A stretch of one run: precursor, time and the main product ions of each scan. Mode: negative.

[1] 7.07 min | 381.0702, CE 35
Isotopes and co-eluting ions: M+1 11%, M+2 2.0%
62.9626 (340)
75.0071 (45)
80.9730 (92)
195.0495 (230)
299.0886 (120)
317.0992 (999)
345.0493 (50)
363.0600 (369)

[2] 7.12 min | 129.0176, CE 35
57.0331 (83)
58.9923 (544)
67.0173 (174)
68.9942 (461)
71.0122 (103)
73.0278 (54)
84.0439 (51)
85.0280 (99)
88.0387 (999)
112.0385 (43)

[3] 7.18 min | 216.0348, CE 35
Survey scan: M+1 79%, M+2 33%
84.8905 (819)
105.0991 (925)
162.0291 (788)
168.1543 (979)
184.9062 (999)

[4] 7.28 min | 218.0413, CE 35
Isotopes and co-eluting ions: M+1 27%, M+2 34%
53.1993 (627)
59.3424 (803)
112.6682 (793)
127.0655 (999)
152.1927 (860)

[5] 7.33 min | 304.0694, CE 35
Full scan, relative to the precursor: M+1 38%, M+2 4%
79.9557 (66)
124.0056 (999)

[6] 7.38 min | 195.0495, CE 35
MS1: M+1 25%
59.0123 (122)
71.0122 (96)
72.9915 (75)
75.0071 (999)
87.0071 (137)
89.0228 (130)
99.0070 (96)
129.0175 (310)
177.0388 (247)
195.0494 (735)

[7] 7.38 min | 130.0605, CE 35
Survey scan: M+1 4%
88.0387 (999)
128.0335 (48)

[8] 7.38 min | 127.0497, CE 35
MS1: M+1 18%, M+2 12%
88.0388 (999)

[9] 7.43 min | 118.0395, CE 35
58.0275 (115)
59.0123 (771)
60.0431 (276)
71.0123 (299)
72.0075 (144)
72.9915 (105)
74.0231 (181)
88.0335 (146)
89.0413 (999)
118.0396 (128)

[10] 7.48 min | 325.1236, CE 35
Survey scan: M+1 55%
127.0495 (191)
128.0335 (63)
145.0601 (999)

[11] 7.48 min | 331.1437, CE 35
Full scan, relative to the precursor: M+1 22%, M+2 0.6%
127.0495 (182)
128.0335 (62)
145.0601 (999)

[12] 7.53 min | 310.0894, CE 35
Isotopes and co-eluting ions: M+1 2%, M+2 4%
79.9557 (67)
88.0388 (41)
124.0056 (999)

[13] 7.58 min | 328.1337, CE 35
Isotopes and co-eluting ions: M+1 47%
127.0496 (189)
128.0336 (68)
128.0529 (48)
129.0564 (47)
130.0596 (52)
145.0602 (999)
146.0637 (260)
147.0669 (264)
148.0703 (289)

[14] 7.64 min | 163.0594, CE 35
71.0123 (999)
72.0156 (454)
73.0190 (706)
74.0223 (300)
86.0313 (699)
87.0346 (684)
97.0190 (427)
114.0259 (251)
115.0294 (623)
124.0055 (244)

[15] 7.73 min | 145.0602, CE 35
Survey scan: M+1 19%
72.0074 (78)
74.0230 (99)
84.0439 (180)
101.0702 (118)
109.0393 (149)
125.0342 (172)
127.0495 (836)
128.0336 (461)
128.0523 (123)
145.0602 (999)

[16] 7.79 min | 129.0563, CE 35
57.0330 (84)
58.9923 (999)
67.0173 (197)
68.9941 (897)
71.0123 (41)
85.0279 (135)
88.0388 (277)
129.0546 (54)

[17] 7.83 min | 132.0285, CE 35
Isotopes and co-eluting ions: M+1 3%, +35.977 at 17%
88.0388 (999)
132.0285 (367)

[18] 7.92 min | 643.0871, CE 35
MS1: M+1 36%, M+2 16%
267.0461 (247)
269.0616 (378)
285.0394 (69)
295.0407 (243)
311.0185 (54)
313.0514 (999)
329.0291 (107)
369.0082 (59)
495.0872 (71)
509.1022 (99)

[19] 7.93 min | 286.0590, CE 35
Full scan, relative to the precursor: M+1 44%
79.9556 (60)
80.9635 (78)
124.0056 (47)
166.0162 (999)

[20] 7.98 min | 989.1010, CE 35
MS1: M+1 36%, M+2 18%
291.0823 (63)
611.0121 (65)
635.0096 (44)
653.0219 (294)
697.0116 (999)

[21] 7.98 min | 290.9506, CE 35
75.0071 (136)
88.0388 (693)
157.0966 (632)
159.1122 (999)
171.0759 (122)
185.0914 (125)
187.0709 (177)
201.0864 (299)
215.0660 (211)
273.0716 (277)

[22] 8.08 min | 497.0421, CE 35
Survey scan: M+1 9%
86.0231 (79)
114.0544 (53)
143.0808 (150)
155.0809 (56)
157.0965 (999)
365.0733 (67)

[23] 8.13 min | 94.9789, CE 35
76.9684 (999)
94.9789 (565)

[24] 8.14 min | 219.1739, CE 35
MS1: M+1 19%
219.0902 (14)
219.1740 (999)
219.2454 (6)
219.2697 (8)

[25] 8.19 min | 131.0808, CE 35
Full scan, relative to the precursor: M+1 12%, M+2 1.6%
71.0122 (28)
72.0075 (12)
87.0435 (91)
88.0387 (198)
89.0340 (15)
113.0226 (14)
113.0704 (10)
114.0180 (24)
115.0019 (40)
131.0808 (999)

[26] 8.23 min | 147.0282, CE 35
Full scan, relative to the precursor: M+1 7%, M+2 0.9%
57.0331 (173)
59.0123 (297)
71.0123 (109)
75.0072 (170)
85.0279 (691)
87.0071 (999)
101.0227 (92)
103.0384 (115)
129.0176 (300)
147.0282 (922)

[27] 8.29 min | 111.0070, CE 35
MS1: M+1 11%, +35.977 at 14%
68.9942 (999)
79.9105 (96)
79.9922 (75)
85.0279 (246)

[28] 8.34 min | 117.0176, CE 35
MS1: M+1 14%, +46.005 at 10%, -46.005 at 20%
60.9916 (159)
71.0122 (52)
72.9680 (56)
73.0279 (999)
117.0176 (77)

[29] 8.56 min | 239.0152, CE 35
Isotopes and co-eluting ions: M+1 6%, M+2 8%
64.9509 (54)
74.0053 (658)
86.0230 (121)
117.9949 (43)
120.0107 (999)
151.9829 (101)

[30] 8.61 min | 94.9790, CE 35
76.9684 (999)
94.9789 (489)

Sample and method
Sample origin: Mus musculus
Instrument: Thermo Q Exactive Orbitrap
Time: embryonic day 18
Treatment: 13C-glucose infusion of dam for 3 hours
Genotype: Akita diabetic dam
Material: maternal serum
Health: diabetic pregnancy (hyperglycemic)
Data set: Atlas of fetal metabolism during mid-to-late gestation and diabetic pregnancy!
